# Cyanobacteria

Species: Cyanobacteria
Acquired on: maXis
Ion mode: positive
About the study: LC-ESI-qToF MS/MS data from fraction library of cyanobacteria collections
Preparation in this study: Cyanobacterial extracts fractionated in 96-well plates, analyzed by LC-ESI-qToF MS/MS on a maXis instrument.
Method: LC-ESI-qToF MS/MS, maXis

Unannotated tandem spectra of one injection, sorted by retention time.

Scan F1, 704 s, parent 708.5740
n | mz | height
1 | 439.202 | 28
2 | 495.266 | 100
3 | 496.267 | 36
4 | 497.269 | 13
5 | 551.327 | 59
6 | 552.331 | 19
7 | 607.389 | 20
8 | 608.397 | 13
9 | 663.453 | 81
10 | 664.455 | 55

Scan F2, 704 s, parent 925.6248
n | mz | height
1 | 226.953 | 46
2 | 261.132 | 18
3 | 494.567 | 22
4 | 495.561 | 25
5 | 542.218 | 19
6 | 593.835 | 15
7 | 649.227 | 15
8 | 789.991 | 14
9 | 922.013 | 100
10 | 923.017 | 43

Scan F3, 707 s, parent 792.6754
n | mz | height
1 | 130.158 | 100
2 | 136.111 | 24
3 | 226.947 | 15
4 | 337.935 | 9
5 | 348.307 | 10
6 | 463.276 | 17
7 | 494.573 | 10
8 | 522.589 | 10
9 | 727.452 | 9
10 | 789.475 | 10

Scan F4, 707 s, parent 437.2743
n | mz | height
1 | 150.127 | 69
2 | 158.963 | 55
3 | 172.111 | 60
4 | 272.966 | 60
5 | 298.356 | 60
6 | 300.974 | 57
7 | 369.194 | 66
8 | 371.165 | 100
9 | 371.239 | 70
10 | 435.133 | 63

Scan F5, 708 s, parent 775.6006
n | mz | height
1 | 158.962 | 45
2 | 226.950 | 98
3 | 494.572 | 36
4 | 497.312 | 100
5 | 498.316 | 41
6 | 519.290 | 66
7 | 520.290 | 46
8 | 771.493 | 51
9 | 772.492 | 54
10 | 773.571 | 39

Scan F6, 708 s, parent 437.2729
n | mz | height
1 | 149.025 | 78
2 | 232.198 | 57
3 | 234.981 | 62
4 | 243.289 | 60
5 | 279.159 | 68
6 | 300.105 | 72
7 | 302.991 | 56
8 | 320.863 | 68
9 | 420.477 | 66
10 | 435.227 | 100

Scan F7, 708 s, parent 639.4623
n | mz | height
1 | 122.098 | 37
2 | 227.951 | 50
3 | 282.313 | 37
4 | 283.260 | 54
5 | 324.216 | 42
6 | 569.310 | 53
7 | 636.427 | 40
8 | 636.649 | 44
9 | 637.343 | 100
10 | 637.405 | 42

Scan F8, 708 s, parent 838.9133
n | mz | height
1 | 173.077 | 100
2 | 174.080 | 16
3 | 176.147 | 14
4 | 226.951 | 67
5 | 362.933 | 19
6 | 566.887 | 26
7 | 702.857 | 18
8 | 771.482 | 15
9 | 775.530 | 26
10 | 776.542 | 16

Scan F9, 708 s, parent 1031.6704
n | mz | height
1 | 226.950 | 100
2 | 365.143 | 84
3 | 367.212 | 51
4 | 368.409 | 55
5 | 369.206 | 64
6 | 369.294 | 52
7 | 391.232 | 51
8 | 405.274 | 59
9 | 430.919 | 53
10 | 760.818 | 74

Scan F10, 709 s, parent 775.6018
n | mz | height
1 | 108.082 | 25
2 | 131.070 | 19
3 | 313.270 | 26
4 | 497.307 | 100
5 | 498.310 | 35
6 | 519.293 | 35
7 | 520.304 | 22
8 | 771.491 | 37
9 | 772.489 | 28
10 | 773.883 | 32

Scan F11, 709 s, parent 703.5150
n | mz | height
1 | 226.952 | 30
2 | 362.923 | 28
3 | 430.918 | 22
4 | 439.201 | 24
5 | 495.266 | 100
6 | 498.897 | 18
7 | 551.327 | 54
8 | 607.387 | 21
9 | 663.455 | 62
10 | 700.583 | 13

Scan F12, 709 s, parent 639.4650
n | mz | height
1 | 90.981 | 28
2 | 158.968 | 36
3 | 303.992 | 33
4 | 418.194 | 32
5 | 537.182 | 28
6 | 569.312 | 70
7 | 570.320 | 32
8 | 637.352 | 86
9 | 637.432 | 45
10 | 637.857 | 100

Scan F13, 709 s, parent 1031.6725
n | mz | height
1 | 226.951 | 100
2 | 274.154 | 42
3 | 365.130 | 80
4 | 369.296 | 43
5 | 370.173 | 37
6 | 371.184 | 36
7 | 458.856 | 42
8 | 776.530 | 46
9 | 1029.551 | 68
10 | 1029.733 | 37

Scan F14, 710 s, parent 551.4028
n | mz | height
1 | 94.885 | 26
2 | 142.068 | 25
3 | 226.951 | 35
4 | 255.284 | 25
5 | 298.352 | 25
6 | 464.519 | 24
7 | 481.263 | 100
8 | 508.543 | 25
9 | 517.867 | 25
10 | 549.304 | 31

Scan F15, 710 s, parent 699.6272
n | mz | height
1 | 119.083 | 63
2 | 226.950 | 100
3 | 311.290 | 64
4 | 312.304 | 22
5 | 430.915 | 87
6 | 498.896 | 42
7 | 681.475 | 28
8 | 696.737 | 18
9 | 697.448 | 40
10 | 697.622 | 20

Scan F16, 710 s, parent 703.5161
n | mz | height
1 | 158.961 | 26
2 | 226.951 | 79
3 | 362.926 | 44
4 | 430.914 | 100
5 | 495.264 | 62
6 | 498.900 | 32
7 | 551.324 | 33
8 | 566.892 | 21
9 | 607.384 | 29
10 | 663.450 | 96

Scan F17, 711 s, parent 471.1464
n | mz | height
1 | 116.051 | 25
2 | 137.051 | 23
3 | 172.113 | 53
4 | 204.173 | 24
5 | 265.154 | 23
6 | 265.961 | 37
7 | 468.794 | 43
8 | 469.294 | 100
9 | 469.323 | 77
10 | 469.384 | 30

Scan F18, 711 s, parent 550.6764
n | mz | height
1 | 183.126 | 49
2 | 268.303 | 51
3 | 284.288 | 56
4 | 290.988 | 52
5 | 481.262 | 100
6 | 488.946 | 48
7 | 492.548 | 66
8 | 503.526 | 48
9 | 548.442 | 50
10 | 548.881 | 58

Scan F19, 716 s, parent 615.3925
n | mz | height
1 | 198.959 | 21
2 | 226.945 | 29
3 | 336.948 | 22
4 | 447.911 | 21
5 | 472.710 | 21
6 | 609.442 | 22
7 | 612.554 | 28
8 | 613.338 | 100
9 | 613.417 | 45
10 | 613.876 | 26

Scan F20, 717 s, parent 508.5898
n | mz | height
1 | 171.059 | 84
2 | 254.283 | 75
3 | 437.230 | 71
4 | 438.239 | 58
5 | 441.290 | 100
6 | 441.327 | 66
7 | 473.429 | 64
8 | 505.511 | 79
9 | 505.596 | 58
10 | 506.523 | 91

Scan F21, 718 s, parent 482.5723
n | mz | height
1 | 226.953 | 44
2 | 254.282 | 44
3 | 255.306 | 28
4 | 256.270 | 30
5 | 268.297 | 33
6 | 280.093 | 29
7 | 434.207 | 34
8 | 441.297 | 100
9 | 442.302 | 44
10 | 480.515 | 44

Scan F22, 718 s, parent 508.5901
n | mz | height
1 | 226.250 | 41
2 | 284.295 | 44
3 | 371.160 | 53
4 | 421.223 | 41
5 | 437.239 | 100
6 | 442.296 | 47
7 | 469.334 | 53
8 | 471.343 | 47
9 | 471.814 | 50
10 | 506.567 | 56

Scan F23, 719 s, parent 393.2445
n | mz | height
1 | 126.061 | 44
2 | 158.964 | 100
3 | 226.950 | 77
4 | 252.275 | 45
5 | 325.205 | 46
6 | 349.176 | 38
7 | 390.267 | 40
8 | 391.205 | 98
9 | 391.310 | 47

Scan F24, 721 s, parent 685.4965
n | mz | height
1 | 175.972 | 14
2 | 226.953 | 37
3 | 300.250 | 9
4 | 311.308 | 9
5 | 523.611 | 10
6 | 588.573 | 10
7 | 615.341 | 10
8 | 682.433 | 14
9 | 682.585 | 10
10 | 683.432 | 100

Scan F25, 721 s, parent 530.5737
n | mz | height
1 | 109.070 | 25
2 | 135.044 | 24
3 | 158.961 | 41
4 | 223.103 | 22
5 | 226.951 | 67
6 | 463.304 | 24
7 | 521.360 | 24
8 | 527.289 | 26
9 | 528.029 | 30
10 | 528.548 | 100

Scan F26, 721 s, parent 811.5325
n | mz | height
1 | 150.126 | 100
2 | 226.951 | 74
3 | 249.011 | 24
4 | 270.980 | 25
5 | 555.225 | 37
6 | 583.249 | 32
7 | 676.594 | 33
8 | 809.555 | 28
9 | 809.610 | 23
10 | 809.668 | 32

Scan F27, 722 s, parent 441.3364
n | mz | height
1 | 275.110 | 62
2 | 286.993 | 33
3 | 315.037 | 34
4 | 346.679 | 33
5 | 356.255 | 33
6 | 365.209 | 35
7 | 371.166 | 100
8 | 413.706 | 34
9 | 438.246 | 66
10 | 439.240 | 53

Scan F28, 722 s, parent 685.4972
n | mz | height
1 | 132.986 | 14
2 | 150.127 | 23
3 | 213.109 | 14
4 | 226.949 | 15
5 | 265.964 | 13
6 | 271.075 | 16
7 | 379.927 | 15
8 | 393.743 | 15
9 | 615.330 | 13
10 | 683.433 | 100

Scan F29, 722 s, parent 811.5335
n | mz | height
1 | 135.104 | 26
2 | 150.127 | 100
3 | 226.951 | 30
4 | 555.209 | 21
5 | 583.245 | 39
6 | 610.907 | 31
7 | 676.582 | 27
8 | 677.585 | 21
9 | 808.552 | 39
10 | 809.443 | 27

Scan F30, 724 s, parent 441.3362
n | mz | height
1 | 125.116 | 33
2 | 205.121 | 26
3 | 243.115 | 29
4 | 275.117 | 33
5 | 277.923 | 31
6 | 438.240 | 100
7 | 438.500 | 35
8 | 438.793 | 26
9 | 439.225 | 39
10 | 439.262 | 36

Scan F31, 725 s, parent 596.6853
n | mz | height
1 | 184.886 | 44
2 | 226.951 | 100
3 | 282.311 | 55
4 | 325.062 | 53
5 | 362.928 | 43
6 | 530.526 | 49
7 | 550.590 | 48
8 | 593.325 | 63
9 | 593.829 | 99
10 | 594.329 | 71

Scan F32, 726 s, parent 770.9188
n | mz | height
1 | 108.080 | 23
2 | 127.042 | 17
3 | 158.963 | 61
4 | 226.951 | 100
5 | 227.957 | 15
6 | 362.929 | 28
7 | 430.914 | 37
8 | 498.904 | 31
9 | 566.886 | 32
10 | 767.597 | 16

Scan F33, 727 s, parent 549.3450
n | mz | height
1 | 177.115 | 46
2 | 243.937 | 77
3 | 256.263 | 67
4 | 282.313 | 76
5 | 283.987 | 48
6 | 481.254 | 100
7 | 493.544 | 52
8 | 508.543 | 94
9 | 546.563 | 74
10 | 547.595 | 46

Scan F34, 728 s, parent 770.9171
n | mz | height
1 | 158.966 | 27
2 | 160.977 | 16
3 | 226.951 | 100
4 | 255.125 | 18
5 | 362.925 | 21
6 | 430.911 | 32
7 | 498.899 | 42
8 | 638.403 | 18
9 | 767.500 | 17
10 | 767.567 | 17

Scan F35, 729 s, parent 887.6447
n | mz | height
1 | 135.132 | 41
2 | 226.949 | 82
3 | 430.919 | 86
4 | 455.307 | 40
5 | 556.474 | 38
6 | 576.268 | 41
7 | 735.859 | 38
8 | 884.773 | 39
9 | 885.332 | 43
10 | 885.491 | 100

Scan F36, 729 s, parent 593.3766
n | mz | height
1 | 226.960 | 63
2 | 254.279 | 88
3 | 255.965 | 62
4 | 268.307 | 63
5 | 282.316 | 100
6 | 388.855 | 72
7 | 510.577 | 65
8 | 525.279 | 81
9 | 590.571 | 76
10 | 591.484 | 76

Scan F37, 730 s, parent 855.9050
n | mz | height
1 | 176.070 | 15
2 | 189.058 | 13
3 | 191.154 | 13
4 | 226.949 | 100
5 | 242.923 | 14
6 | 441.299 | 22
7 | 516.270 | 13
8 | 583.859 | 16
9 | 811.456 | 13
10 | 852.636 | 13

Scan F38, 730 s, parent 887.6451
n | mz | height
1 | 226.948 | 71
2 | 430.908 | 53
3 | 593.461 | 50
4 | 827.543 | 96
5 | 883.639 | 47
6 | 885.343 | 53
7 | 885.486 | 100
8 | 885.549 | 76
9 | 885.698 | 54
10 | 887.658 | 46

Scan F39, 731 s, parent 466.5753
n | mz | height
1 | 149.023 | 50
2 | 158.986 | 51
3 | 226.952 | 82
4 | 242.284 | 77
5 | 265.961 | 61
6 | 288.150 | 52
7 | 427.276 | 56
8 | 463.290 | 54
9 | 463.778 | 71
10 | 464.307 | 100

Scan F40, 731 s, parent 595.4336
n | mz | height
1 | 158.958 | 17
2 | 284.292 | 17
3 | 362.926 | 27
4 | 495.565 | 19
5 | 525.283 | 41
6 | 534.593 | 17
7 | 592.652 | 24
8 | 593.318 | 100
9 | 593.565 | 19
10 | 593.827 | 39

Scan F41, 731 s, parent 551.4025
n | mz | height
1 | 158.964 | 20
2 | 254.282 | 20
3 | 265.969 | 18
4 | 481.256 | 26
5 | 492.558 | 28
6 | 508.544 | 100
7 | 509.547 | 36
8 | 549.298 | 77
9 | 549.477 | 19
10 | 551.399 | 30

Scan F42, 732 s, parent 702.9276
n | mz | height
1 | 150.126 | 14
2 | 158.963 | 33
3 | 226.950 | 100
4 | 362.927 | 30
5 | 430.911 | 54
6 | 498.899 | 24
7 | 566.889 | 20
8 | 637.403 | 18
9 | 639.401 | 16
10 | 700.621 | 14

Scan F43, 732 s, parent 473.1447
n | mz | height
1 | 116.052 | 10
2 | 135.004 | 10
3 | 172.113 | 28
4 | 245.174 | 12
5 | 268.024 | 12
6 | 270.989 | 13
7 | 459.280 | 12
8 | 470.392 | 11
9 | 471.106 | 100
10 | 471.372 | 13

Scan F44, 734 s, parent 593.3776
n | mz | height
1 | 151.151 | 59
2 | 167.178 | 57
3 | 309.331 | 54
4 | 492.551 | 100
5 | 506.559 | 55
6 | 524.833 | 55
7 | 525.274 | 85
8 | 550.588 | 76
9 | 591.361 | 88
10 | 591.493 | 67

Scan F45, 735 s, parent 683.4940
n | mz | height
1 | 150.126 | 58
2 | 158.964 | 100
3 | 163.127 | 65
4 | 226.955 | 63
5 | 297.281 | 88
6 | 430.909 | 99
7 | 483.260 | 69
8 | 680.635 | 65
9 | 681.400 | 79
10 | 681.461 | 79

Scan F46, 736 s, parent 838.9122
n | mz | height
1 | 226.949 | 100
2 | 430.914 | 18
3 | 498.899 | 14
4 | 523.666 | 14
5 | 554.373 | 14
6 | 566.894 | 31
7 | 575.293 | 17
8 | 702.856 | 17
9 | 702.915 | 15
10 | 835.637 | 15

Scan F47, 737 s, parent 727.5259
n | mz | height
1 | 226.949 | 22
2 | 300.974 | 22
3 | 320.864 | 17
4 | 443.318 | 20
5 | 669.567 | 22
6 | 685.428 | 100
7 | 686.437 | 26
8 | 690.464 | 17
9 | 725.462 | 27
10 | 725.517 | 28

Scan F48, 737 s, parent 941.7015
n | mz | height
1 | 158.961 | 34
2 | 226.950 | 69
3 | 291.226 | 29
4 | 498.901 | 55
5 | 522.596 | 100
6 | 523.598 | 44
7 | 659.350 | 35
8 | 770.845 | 29
9 | 811.472 | 72
10 | 939.615 | 34

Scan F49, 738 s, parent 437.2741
n | mz | height
1 | 135.122 | 32
2 | 171.063 | 36
3 | 175.956 | 33
4 | 232.896 | 33
5 | 269.038 | 30
6 | 302.980 | 35
7 | 371.165 | 100
8 | 371.204 | 30
9 | 391.031 | 31
10 | 395.150 | 34

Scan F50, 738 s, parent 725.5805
n | mz | height
1 | 226.954 | 29
2 | 420.885 | 22
3 | 469.277 | 32
4 | 497.306 | 46
5 | 498.884 | 22
6 | 591.483 | 24
7 | 657.380 | 31
8 | 685.432 | 100
9 | 686.431 | 54
10 | 721.466 | 29

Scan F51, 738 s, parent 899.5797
n | mz | height
1 | 226.950 | 9
2 | 459.212 | 6
3 | 515.243 | 25
4 | 516.250 | 8
5 | 575.265 | 49
6 | 576.270 | 9
7 | 593.276 | 7
8 | 601.278 | 7
9 | 661.302 | 100
10 | 662.307 | 18

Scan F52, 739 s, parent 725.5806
n | mz | height
1 | 136.107 | 21
2 | 441.319 | 22
3 | 443.323 | 30
4 | 469.284 | 27
5 | 678.584 | 29
6 | 685.432 | 100
7 | 686.436 | 28
8 | 687.444 | 21
9 | 722.521 | 31
10 | 725.582 | 64

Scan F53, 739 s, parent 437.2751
n | mz | height
1 | 184.891 | 55
2 | 216.923 | 61
3 | 226.954 | 57
4 | 252.870 | 64
5 | 300.973 | 71
6 | 305.176 | 57
7 | 315.157 | 61
8 | 367.292 | 61
9 | 371.171 | 96
10 | 435.220 | 100

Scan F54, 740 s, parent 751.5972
n | mz | height
1 | 127.035 | 51
2 | 205.092 | 54
3 | 226.954 | 73
4 | 270.980 | 53
5 | 441.294 | 61
6 | 469.272 | 71
7 | 523.322 | 100
8 | 534.558 | 68
9 | 595.385 | 58
10 | 686.435 | 61

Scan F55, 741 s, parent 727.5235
n | mz | height
1 | 160.009 | 17
2 | 226.954 | 41
3 | 371.192 | 17
4 | 443.322 | 34
5 | 469.337 | 18
6 | 571.321 | 17
7 | 623.101 | 17
8 | 685.430 | 100
9 | 725.514 | 63
10 | 725.580 | 45

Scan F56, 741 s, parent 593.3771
n | mz | height
1 | 139.125 | 77
2 | 181.090 | 89
3 | 255.283 | 72
4 | 265.962 | 72
5 | 275.150 | 75
6 | 447.911 | 88
7 | 492.546 | 100
8 | 525.283 | 85
9 | 589.544 | 96
10 | 591.282 | 76

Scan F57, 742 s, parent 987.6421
n | mz | height
1 | 226.950 | 100
2 | 243.940 | 39
3 | 294.940 | 58
4 | 430.919 | 56
5 | 466.533 | 33
6 | 471.105 | 63
7 | 473.105 | 35
8 | 562.371 | 31
9 | 984.840 | 31
10 | 985.669 | 35

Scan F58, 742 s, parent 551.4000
n | mz | height
1 | 130.163 | 61
2 | 226.035 | 39
3 | 243.941 | 41
4 | 298.344 | 38
5 | 481.259 | 75
6 | 508.538 | 41
7 | 509.560 | 48
8 | 549.297 | 59
9 | 549.399 | 50
10 | 549.794 | 100

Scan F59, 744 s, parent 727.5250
n | mz | height
1 | 150.132 | 32
2 | 226.951 | 41
3 | 323.049 | 38
4 | 443.328 | 52
5 | 574.918 | 33
6 | 685.435 | 95
7 | 686.439 | 33
8 | 724.494 | 36
9 | 725.523 | 54
10 | 725.576 | 100

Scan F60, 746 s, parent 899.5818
n | mz | height
1 | 226.952 | 100
2 | 430.912 | 38
3 | 466.527 | 44
4 | 520.246 | 43
5 | 575.263 | 87
6 | 606.287 | 37
7 | 661.301 | 85
8 | 843.553 | 38
9 | 885.559 | 36
10 | 895.794 | 37
